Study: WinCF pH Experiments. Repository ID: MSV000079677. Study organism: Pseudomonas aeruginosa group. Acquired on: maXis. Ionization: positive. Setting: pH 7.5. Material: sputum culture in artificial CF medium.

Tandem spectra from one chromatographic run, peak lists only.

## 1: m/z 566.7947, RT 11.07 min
95.1140; 29
133.1244; 35
149.0680; 50
150.1818; 29
248.1499; 29
307.3485; 30
508.7515; 29
510.7148; 50
520.7488; 61
521.7360; 35
563.7017; 28
564.6879; 62
564.7778; 100
566.7908; 43

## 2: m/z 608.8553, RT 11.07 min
111.1166; 41
113.0960; 40
133.1321; 41
482.6822; 49
492.6971; 75
510.7119; 62
520.7393; 99
521.7459; 36
538.7504; 50
548.7063; 35
606.7706; 50
606.7888; 39
606.8605; 60
608.8627; 100

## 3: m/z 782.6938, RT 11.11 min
124.1066; 80
147.0052; 16
184.1023; 100
575.5948; 12
577.6046; 16
597.5859; 24
599.6039; 13
607.4750; 14
721.6123; 14
723.6087; 29
779.6823; 14
780.6738; 28
780.9619; 23
782.6927; 45

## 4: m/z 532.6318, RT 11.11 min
107.0569; 13
114.0733; 11
117.0846; 12
193.1169; 12
205.1305; 10
206.1454; 10
280.3091; 20
333.4089; 11
350.8928; 10
529.6371; 28
530.5689; 12
530.6221; 18
530.7091; 12
532.6309; 100

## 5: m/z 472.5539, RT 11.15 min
105.0829; 4
122.1123; 3
162.1000; 3
184.8976; 4
201.1930; 4
266.3269; 4
283.3404; 4
359.0461; 4
415.7678; 4
417.0497; 4
427.3595; 4
463.3521; 4
470.4429; 18
472.5533; 100

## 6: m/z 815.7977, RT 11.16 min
184.0979; 100
247.2771; 24
252.3035; 27
264.3025; 62
265.3065; 26
313.1378; 25
522.6767; 24
538.6673; 24
604.6775; 35
616.6867; 58
617.6903; 46
618.7042; 36
634.7029; 45
635.6979; 28

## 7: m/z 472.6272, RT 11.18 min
116.1018; 21
123.1153; 19
123.1373; 24
124.1255; 25
125.1220; 21
133.1205; 19
151.1512; 21
193.1120; 21
244.1959; 23
354.3029; 22
412.4214; 19
469.6606; 32
470.5150; 100
470.6961; 33

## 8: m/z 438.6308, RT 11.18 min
137.0974; 82
144.1580; 81
177.1742; 75
179.0447; 78
180.1878; 76
200.2495; 84
258.3051; 82
264.1888; 71
313.1860; 100
340.9810; 74
399.3443; 72
417.0289; 84
420.4096; 76
436.3499; 84

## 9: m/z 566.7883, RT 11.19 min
465.6604; 45
475.0470; 26
506.7245; 28
510.7156; 100
511.7700; 29
520.7354; 29
521.7349; 42
523.7188; 31
563.6995; 48
564.6833; 48
564.7203; 40
564.7620; 39
564.8104; 44
566.7880; 47

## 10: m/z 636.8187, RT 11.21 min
110.1042; 55
113.1263; 66
126.1027; 42
143.1504; 48
267.3171; 47
291.3249; 47
294.3631; 43
411.3896; 43
482.6726; 58
510.7095; 50
520.7511; 64
595.8036; 45
634.7775; 100
634.9085; 75

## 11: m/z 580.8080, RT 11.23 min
306.3764; 20
492.6915; 100
492.7297; 24
493.7058; 23
494.7064; 21
510.7129; 35
520.7353; 79
521.7346; 22
538.7527; 29
560.7546; 21
561.0675; 20
578.7243; 22
578.7649; 25
578.8310; 19

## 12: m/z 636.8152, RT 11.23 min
121.1029; 32
125.1085; 37
149.1728; 29
169.1611; 32
258.9028; 31
482.6796; 30
495.5869; 32
510.7098; 40
511.7207; 41
619.8287; 41
620.7725; 29
634.7303; 33
634.7849; 50
634.9086; 100

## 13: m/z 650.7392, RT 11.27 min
119.1091; 9
125.1257; 9
262.2920; 11
264.3052; 100
265.3064; 14
268.3342; 13
282.3200; 33
284.3367; 18
285.3350; 12
346.3293; 9
395.3834; 11
647.7303; 15
648.7344; 15
648.8336; 9

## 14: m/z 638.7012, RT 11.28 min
75.0661; 6
252.3041; 30
253.3102; 8
264.3061; 100
265.3129; 23
266.3164; 12
282.3188; 36
282.3501; 8
283.3120; 10
283.3562; 8
314.3864; 6
356.4084; 6
635.8117; 9
636.8212; 8

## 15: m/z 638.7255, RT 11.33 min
234.2425; 7
247.2865; 10
250.2989; 13
252.3108; 21
264.3148; 100
265.3202; 27
282.3303; 35
283.3324; 12
321.3832; 8
341.3572; 8
515.6228; 7
602.6996; 9
635.7196; 7
636.8447; 8

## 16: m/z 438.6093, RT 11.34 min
95.1197; 71
124.1294; 71
124.1449; 88
193.0684; 71
198.2381; 72
199.8313; 77
224.8544; 100
225.7527; 80
263.0738; 75
353.9736; 86
429.8883; 89

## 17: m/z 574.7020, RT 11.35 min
123.1214; 11
124.1241; 15
127.1691; 8
174.0944; 9
208.2082; 11
214.2092; 9
303.2035; 11
475.4825; 9
516.7187; 14
571.7561; 13
572.4927; 9
572.7081; 13
572.7734; 18
574.7023; 100

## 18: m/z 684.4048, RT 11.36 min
221.1516; 49
223.1283; 24
225.1076; 71
239.1650; 90
299.1498; 55
300.1556; 32
355.1750; 79
356.1770; 32
359.1344; 100
360.1341; 33
361.1320; 28
429.2128; 84
430.2188; 57
489.2008; 25

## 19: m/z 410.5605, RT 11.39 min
95.1196; 39
109.1371; 36
117.1206; 38
140.1841; 37
146.1475; 44
157.9543; 43
158.2028; 100
165.1404; 38
176.2140; 31
200.2572; 30
204.0108; 33
209.1687; 34
326.2744; 44
408.2493; 39

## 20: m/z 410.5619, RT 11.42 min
98.1273; 24
107.1197; 23
114.0855; 17
119.1238; 27
123.1543; 28
124.1203; 20
125.1133; 32
140.1844; 18
157.1286; 21
158.2019; 100
159.2094; 23
172.2200; 36
186.2393; 46
206.2180; 22

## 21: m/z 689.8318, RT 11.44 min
239.1641; 57
295.1823; 53
357.1734; 44
358.1724; 45
359.1342; 98
360.1311; 86
361.1308; 82
431.2116; 84
432.2175; 63
466.6657; 64
510.7127; 49
619.7110; 43
686.6602; 48
689.8331; 100

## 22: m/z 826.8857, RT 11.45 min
168.9575; 14
219.1268; 21
263.1690; 39
267.1635; 25
279.1691; 17
307.1702; 100
308.1743; 42
325.1870; 86
326.1911; 35
381.2661; 100
382.2669; 39
437.3455; 15
438.3567; 19
497.8129; 16

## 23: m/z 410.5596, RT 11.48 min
95.1087; 17
125.1030; 10
140.1815; 11
149.0675; 11
158.2021; 100
159.2071; 32
171.0556; 10
186.2386; 24
191.2011; 12
197.7915; 14
233.2892; 15
243.1355; 12
364.3264; 11
381.7314; 16

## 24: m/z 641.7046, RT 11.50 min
93.1019; 8
124.1272; 10
128.1048; 11
133.1260; 9
145.1464; 8
177.1595; 9
302.2377; 9
340.3814; 10
546.7351; 9
591.7703; 13
596.6652; 9
622.7839; 9
638.8362; 11
641.7051; 100

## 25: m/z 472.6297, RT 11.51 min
107.0800; 27
147.1340; 30
190.1821; 43
190.2260; 40
289.1549; 30
301.3500; 33
321.3184; 39
342.3282; 31
431.4866; 28
435.3442; 28
452.6514; 40
454.5418; 27
469.6848; 100
469.8127; 30

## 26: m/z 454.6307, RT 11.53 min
151.1948; 6
161.1439; 4
207.2210; 4
208.8728; 4
211.1257; 4
211.1546; 4
231.2776; 4
254.1830; 5
335.7176; 4
392.1686; 4
407.4289; 4
436.6786; 6
447.4907; 4
452.6502; 100

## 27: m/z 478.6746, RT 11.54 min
181.1413; 14
221.0677; 15
252.3095; 20
317.3895; 13
320.7134; 18
377.3734; 16
419.3451; 13
420.3350; 14
430.4565; 15
440.1444; 17
451.1318; 21
457.5051; 18
464.6543; 100
478.6703; 56

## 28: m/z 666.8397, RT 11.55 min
115.8370; 16
211.2711; 28
246.2416; 20
276.3217; 15
466.6632; 22
482.6726; 27
483.6886; 16
510.7180; 100
511.7135; 59
538.7491; 23
565.6436; 15
607.6807; 18
618.7920; 19
630.8030; 16

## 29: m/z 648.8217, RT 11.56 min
124.1250; 27
127.1277; 24
153.1557; 25
170.8887; 25
285.3303; 28
347.1192; 24
395.4361; 35
466.6694; 33
467.6868; 31
510.7255; 38
516.7139; 30
533.5340; 26
538.7451; 31
646.8226; 100

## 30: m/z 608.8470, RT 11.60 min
97.1337; 28
133.0328; 28
166.1462; 24
449.5154; 26
466.6619; 23
482.6729; 30
482.7327; 23
496.7068; 27
520.7286; 100
521.7294; 41
538.7461; 30
590.7920; 36
606.8296; 55
608.8491; 60

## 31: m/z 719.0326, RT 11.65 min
107.9950; 15
166.1449; 18
184.1299; 26
185.1242; 26
388.3183; 16
466.6711; 17
467.6785; 27
512.7284; 15
575.6743; 51
576.6783; 28
577.6898; 39
578.6992; 50
658.7863; 17
719.0288; 100

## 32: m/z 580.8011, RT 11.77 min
121.1343; 45
282.3544; 31
311.3861; 30
473.6819; 30
490.6853; 29
492.6904; 100
493.6937; 70
510.6974; 34
520.7336; 98
521.7343; 60
539.6544; 30
561.7538; 28
562.7408; 29
578.8137; 53

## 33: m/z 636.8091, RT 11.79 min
177.1630; 42
190.1511; 40
239.2177; 45
241.2246; 38
401.3163; 46
467.6598; 51
482.6620; 100
483.6832; 38
534.7512; 40
618.7966; 39
619.8252; 39
633.7166; 62
634.7850; 58
634.8906; 97

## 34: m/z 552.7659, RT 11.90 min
123.1500; 8
311.3775; 7
464.6515; 12
465.6525; 13
482.6800; 8
492.6933; 44
493.6994; 20
510.7075; 9
511.7113; 8
520.7369; 12
534.7183; 19
536.6852; 7
549.7637; 7
550.7867; 100

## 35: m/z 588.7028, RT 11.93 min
152.1639; 5
249.2647; 6
255.1784; 5
283.3456; 5
292.3480; 5
301.2979; 12
316.3869; 6
327.2610; 7
348.4201; 6
375.0277; 6
545.5388; 5
568.2974; 7
586.7186; 10
588.7019; 100

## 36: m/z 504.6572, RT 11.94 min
93.0987; 22
102.0977; 21
124.1231; 30
133.1220; 23
150.1474; 26
218.2530; 19
323.3131; 16
327.3293; 18
331.3594; 17
345.2876; 18
466.6620; 18
483.9687; 17
502.6620; 33
504.6566; 100

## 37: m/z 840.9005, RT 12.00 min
99.1190; 9
118.1174; 10
127.0751; 8
184.1252; 11
235.1655; 11
279.1665; 43
280.1771; 12
297.1832; 100
298.1863; 11
409.3459; 27
424.3351; 10
523.7521; 10
644.8391; 9
837.9068; 10

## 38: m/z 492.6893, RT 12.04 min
121.1388; 4
124.1219; 3
167.2179; 3
178.1129; 3
255.2567; 4
287.1250; 4
298.2570; 3
321.3378; 3
377.9732; 4
447.2895; 3
475.5273; 3
478.6685; 6
490.6726; 7
492.6914; 100

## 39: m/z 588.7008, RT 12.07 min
111.1212; 4
151.1401; 4
191.1922; 4
261.2186; 4
303.3191; 4
309.3843; 4
411.3604; 4
459.2090; 4
482.6734; 4
533.1954; 4
585.7424; 6
585.7825; 6
586.8035; 4
588.7012; 100

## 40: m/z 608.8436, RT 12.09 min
109.1310; 65
129.1536; 42
195.2382; 36
202.1458; 41
239.8813; 38
293.2218; 35
417.4723; 40
492.6947; 73
508.6889; 55
520.7308; 100
590.7891; 82
606.7712; 41
606.8325; 44
608.8391; 44

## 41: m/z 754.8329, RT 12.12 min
144.1538; 5
163.1195; 5
181.0988; 15
182.1002; 6
184.1232; 28
208.1445; 5
253.1419; 100
254.1447; 22
271.1596; 24
272.1664; 10
383.3141; 8
466.6650; 5
560.6796; 7
753.0207; 8

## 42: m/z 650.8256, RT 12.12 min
114.1252; 89
150.1051; 87
151.0810; 100
169.2031; 72
184.0490; 80
218.2017; 81
229.2030; 73
266.8420; 71
415.7135; 88
494.3692; 84
508.6786; 71
511.8177; 75
562.7340; 75
648.7690; 80

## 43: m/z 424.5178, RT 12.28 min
98.1187; 15
149.1187; 14
172.1955; 97
173.1973; 23
182.2157; 19
187.1406; 15
196.2422; 15
200.2293; 29
228.2658; 19
256.3024; 27
257.3092; 22
309.1703; 14
311.2641; 14
424.5174; 100

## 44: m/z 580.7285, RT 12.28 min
209.0288; 24
240.3051; 39
244.0559; 25
256.3021; 47
257.3039; 30
277.3343; 30
284.3394; 58
359.0979; 25
472.0623; 25
495.2321; 25
510.6623; 39
520.6627; 100
562.6932; 26
578.7374; 43

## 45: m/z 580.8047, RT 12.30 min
192.8379; 19
245.3073; 19
247.1636; 19
271.2662; 17
492.6982; 100
493.6923; 41
494.7209; 19
520.7365; 98
521.7357; 37
521.8415; 22
562.7650; 22
564.7670; 20
577.7568; 18
578.7952; 26

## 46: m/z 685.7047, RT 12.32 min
110.1047; 17
130.1039; 16
165.1858; 15
175.1251; 17
175.1462; 15
176.1209; 17
176.1765; 21
243.2870; 17
501.5613; 16
617.6956; 100
618.6998; 46
624.8115; 15
642.5881; 17
683.8608; 17

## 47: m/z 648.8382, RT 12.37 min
46.9299; 39
107.1195; 66
109.1352; 39
143.1313; 56
145.8669; 39
163.1974; 39
253.1844; 39
306.1875; 38
510.7199; 55
538.7651; 50
600.7945; 52
631.8179; 41
646.8420; 100
648.8427; 63

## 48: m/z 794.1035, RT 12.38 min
132.1468; 9
161.1896; 8
184.1338; 26
482.6871; 16
482.7622; 9
508.7106; 100
509.7164; 42
509.7704; 10
510.7216; 22
512.6042; 8
523.7710; 14
676.8396; 13
789.8987; 9
791.7892; 13

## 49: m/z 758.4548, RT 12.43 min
147.0250; 8
184.1285; 100
221.1495; 9
239.1681; 14
281.1352; 25
295.1949; 13
299.1523; 38
355.1775; 16
359.1367; 21
415.1562; 16
429.2169; 9
482.6731; 11
503.2629; 15
713.6081; 8

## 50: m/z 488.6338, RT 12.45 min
80.1004; 11
109.1381; 11
121.1031; 14
151.1419; 15
166.1808; 12
224.0266; 13
233.0822; 14
244.8181; 12
277.0001; 12
287.1101; 11
330.3806; 14
361.3839; 12
474.4757; 11
486.6541; 100

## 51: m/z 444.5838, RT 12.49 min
107.9941; 68
124.1226; 97
147.0456; 68
163.1486; 89
199.1164; 97
221.2446; 84
263.1577; 81
341.6845; 70
360.2536; 95
371.3489; 83
377.6856; 83
401.4468; 100
437.4781; 81
439.9976; 70

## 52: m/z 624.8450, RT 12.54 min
121.1306; 29
268.3363; 29
349.3946; 30
351.4101; 35
369.4174; 45
464.6585; 32
482.6618; 39
493.6964; 42
508.6927; 100
508.7466; 28
510.7060; 32
511.8028; 30
520.7280; 83
622.2275; 36

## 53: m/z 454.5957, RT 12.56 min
55.9123; 58
101.0843; 61
113.1511; 52
124.9341; 75
141.1736; 58
161.1340; 68
175.0599; 64
202.2584; 100
225.1633; 64
228.2794; 78
241.1187; 52
251.1456; 59
342.8651; 57
381.8140; 53

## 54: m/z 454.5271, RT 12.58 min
198.2331; 7
202.2320; 8
226.2645; 19
228.2448; 5
230.2607; 8
240.2814; 6
254.2984; 16
255.3056; 6
258.2952; 9
282.3338; 12
436.5183; 13
437.5189; 6
452.5149; 6
454.5257; 100

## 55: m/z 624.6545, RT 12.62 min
115.0858; 15
252.2616; 11
255.2805; 9
264.2652; 100
265.2690; 22
282.2761; 33
282.3148; 37
340.3623; 8
387.3224; 8
411.8888; 7
492.5405; 8
510.5536; 8
520.5756; 10
521.5807; 12

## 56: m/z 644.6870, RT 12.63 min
71.9637; 13
107.1029; 17
124.1063; 14
152.1586; 16
264.3048; 100
270.3127; 15
282.3164; 27
415.3181; 17
524.6421; 13
624.7010; 13
634.7581; 13
642.6845; 14
642.7574; 17
644.6932; 70

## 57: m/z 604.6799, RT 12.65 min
97.0898; 27
109.0783; 13
124.1070; 13
125.0923; 16
136.9794; 15
149.0805; 16
264.3033; 24
282.3544; 100
284.3386; 24
296.0126; 14
340.3799; 13
602.6265; 13
602.6693; 22
604.6757; 23

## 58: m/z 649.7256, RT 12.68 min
109.1169; 6
138.1101; 5
140.1007; 5
251.8472; 6
252.3021; 12
264.3065; 100
265.3076; 25
282.3188; 28
283.3242; 7
600.7048; 6
612.7050; 7
630.7140; 8
646.7084; 7
647.7222; 8

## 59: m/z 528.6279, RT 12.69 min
198.2499; 16
254.3180; 24
257.3028; 14
286.3574; 16
506.4862; 15
508.6002; 22
509.6184; 24
512.8997; 15
524.6753; 23
525.4603; 17
525.6553; 100
526.6633; 28
526.6883; 48
528.6267; 76

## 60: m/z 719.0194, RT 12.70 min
125.1202; 13
177.1585; 13
179.2232; 14
265.3258; 16
356.3629; 13
436.4103; 16
575.6663; 46
577.6926; 39
578.6805; 16
578.7723; 13
591.6484; 25
658.8131; 13
716.9913; 21
719.0137; 100

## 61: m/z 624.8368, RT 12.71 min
115.1135; 42
211.2621; 43
233.2961; 31
259.0786; 30
300.3680; 40
494.6978; 40
510.7072; 40
511.6999; 33
520.7314; 35
563.7286; 38
621.7610; 32
622.1995; 100
622.8730; 58
622.9564; 36

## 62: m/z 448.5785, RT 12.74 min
93.0967; 68
119.0020; 54
123.1198; 58
124.1229; 100
162.1464; 52
166.1377; 52
177.0641; 50
224.2584; 50
300.2282; 46
305.3795; 68
359.3245; 58
375.4503; 53
391.4698; 49
403.4354; 57

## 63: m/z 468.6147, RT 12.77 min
89.8825; 75
99.0976; 75
114.1134; 100
221.0509; 84
246.1803; 84
258.3260; 89
270.3398; 86
295.2266; 90
319.1921; 76
353.2729; 97
409.4833; 87
413.4394; 89
431.4252; 78
466.8817; 83

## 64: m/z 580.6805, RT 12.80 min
250.2719; 25
254.3038; 100
255.3047; 28
264.2870; 22
282.3353; 94
283.3384; 34
284.3105; 21
492.5835; 51
493.5927; 21
494.5990; 35
520.6183; 21
521.6239; 26
536.6168; 31
578.6638; 31

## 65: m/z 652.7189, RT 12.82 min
109.1130; 10
252.3045; 21
253.3086; 14
264.3045; 100
265.3079; 38
268.3369; 16
282.3168; 20
352.3987; 10
536.6541; 15
538.6683; 16
581.4395; 9
616.6862; 16
634.7529; 12
650.8051; 13

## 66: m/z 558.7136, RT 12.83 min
109.1051; 16
124.1234; 16
151.1854; 12
293.2839; 12
320.3957; 13
426.5106; 15
483.6574; 12
537.7290; 18
540.0905; 14
554.7238; 13
555.7414; 20
556.6828; 17
556.7355; 74
558.7148; 100

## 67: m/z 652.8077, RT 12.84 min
138.1727; 51
162.8903; 60
247.3115; 46
265.1353; 54
315.2035; 50
421.4018; 46
494.6955; 48
505.6765; 56
536.7253; 52
616.8022; 100
617.7697; 54
618.8052; 46
649.6732; 54
650.8598; 68

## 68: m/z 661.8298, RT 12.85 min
97.1305; 24
123.1149; 15
124.1209; 100
125.1085; 27
125.1272; 15
133.1229; 15
352.3350; 14
482.6637; 17
510.7080; 63
536.7130; 18
538.7422; 22
654.6793; 14
659.7658; 16
661.8281; 41

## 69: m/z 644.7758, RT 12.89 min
110.1086; 7
124.1205; 8
156.1838; 7
167.1530; 9
177.1610; 7
280.3378; 8
289.2333; 7
321.2973; 7
347.3899; 8
365.3394; 10
641.8689; 8
642.8434; 7
642.9876; 10
644.7767; 100

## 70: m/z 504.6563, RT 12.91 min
115.1045; 4
124.1223; 5
138.1268; 4
151.1570; 4
184.9432; 5
280.3405; 4
364.9042; 5
439.4490; 5
449.5463; 5
457.4890; 4
490.3380; 4
501.4948; 6
501.5349; 7
504.6573; 100

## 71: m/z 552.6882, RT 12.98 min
226.2846; 26
254.3212; 100
255.3219; 21
256.3012; 17
264.3118; 14
268.3356; 36
296.3708; 15
308.3847; 14
511.6502; 16
520.6560; 14
534.6354; 16
550.6771; 81
550.7098; 68
552.6829; 39

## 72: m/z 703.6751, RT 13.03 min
121.1308; 4
124.1005; 7
124.1224; 4
125.0171; 10
165.1677; 5
166.1221; 6
184.0990; 100
185.1025; 13
186.1062; 6
297.1353; 4
311.0774; 4
538.6690; 4
644.6860; 5
657.5509; 4

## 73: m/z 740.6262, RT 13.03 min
164.0320; 100
184.1010; 34
575.5842; 31
577.6100; 17
597.5723; 24
598.5714; 16
599.5844; 31
600.5886; 24
601.6064; 19
603.6212; 28
675.7066; 15
696.5788; 18
697.5819; 25
740.6219; 34

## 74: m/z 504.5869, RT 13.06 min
123.1318; 23
124.1114; 21
135.1007; 37
146.1166; 26
173.1587; 24
179.1319; 23
183.0187; 24
301.2401; 21
357.0833; 25
364.3476; 23
395.3091; 24
461.4636; 26
501.5612; 22
504.5847; 100

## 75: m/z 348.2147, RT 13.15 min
94.0662; 7
124.0359; 6
135.0979; 8
137.0945; 6
148.0858; 38
149.0896; 11
165.1184; 6
166.0983; 6
196.1084; 7
206.1405; 16
207.1271; 10
230.1397; 100
231.1402; 15
232.1332; 6

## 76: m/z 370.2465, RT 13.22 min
122.0142; 10
124.0877; 100
148.0870; 16
150.9970; 9
162.0978; 9
176.8525; 10
186.9146; 17
189.1069; 15
230.1375; 14
254.1425; 11
269.1163; 9
271.1698; 27
294.1192; 10
325.3252; 10

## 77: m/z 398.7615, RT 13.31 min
163.0106; 9
181.0251; 11
184.0704; 32
264.2667; 12
271.1997; 9
313.1976; 14
319.1941; 47
321.2080; 20
337.2034; 100
338.2059; 16
339.2189; 46
355.2140; 10
357.2233; 11
362.2601; 11

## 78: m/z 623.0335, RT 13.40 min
295.0711; 26
358.1983; 24
390.8239; 22
464.0754; 27
485.3395; 32
500.8591; 22
506.3729; 23
546.9571; 23
551.2145; 33
556.0508; 25
560.8658; 19
584.9637; 21
599.8848; 19
623.0287; 100

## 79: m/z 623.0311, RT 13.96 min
183.9511; 15
292.9198; 16
329.9625; 30
376.9411; 19
391.9478; 15
393.9672; 14
411.8518; 17
450.0675; 14
471.9830; 16
484.7869; 15
540.0143; 52
558.0253; 25
600.4290; 15
623.0316; 100
